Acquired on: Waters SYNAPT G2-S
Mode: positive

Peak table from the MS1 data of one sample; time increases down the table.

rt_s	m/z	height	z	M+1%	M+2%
1071	125.0710	1.8e3	-	-	-
1071	538.1679	1.6e3	-	-	-
1071	238.1806	7.8e2	-	-	-
1071	297.0485	6.8e2	-	-	-
1071	835.5957	5.1e2	-	-	-
1071	609.3867	5.0e2	-	-	-
1075	241.2354	1.1e3	-	-	-
1075	313.3218	7.4e2	-	-	-
1075	290.1752	6.3e2	-	-	-
1075	703.5016	5.7e2	-	-	-
1075	821.7359	5.1e2	-	-	-
1075	298.3458	4.9e2	-	-	-
1075	370.3865	4.5e2	-	-	-
1075	747.5564	4.0e2	-	-	-
1079	786.5955	1.2e3	-	-	-
1079	219.1868	1.1e3	-	-	-
1079	564.3564	8.4e2	-	-	-
1079	801.6317	7.3e2	-	-	-
1079	816.6518	6.6e2	-	-	-
1079	836.7722	6.2e2	-	-	-
1079	808.7280	6.2e2	-	-	-
1079	299.1609	5.4e2	-	-	-
1079	281.1857	4.7e2	-	-	-
1079	213.2406	4.6e2	-	-	-
1079	429.2374	4.4e2	-	-	-
1079	274.1689	3.7e2	-	-	-
1084	327.2002	2.0e3	-	-	-
1084	307.2009	1.2e3	-	-	-
1084	210.1848	9.2e2	-	-	-
1084	407.3351	6.4e2	-	-	-
1084	267.2061	6.1e2	-	-	-
1084	827.6474	5.9e2	-	-	-
1084	105.0341	4.8e2	-	-	-
1084	225.1615	4.4e2	-	-	-
1084	413.2668	3.9e2	-	-	-
1084	151.0977	3.9e2	-	-	-
1087	432.2787	1.0e3	-	-	-
1087	459.2774	8.7e2	-	-	-
1087	764.2065	8.1e2	3	69	-
1087	354.2836	7.1e2	-	-	-
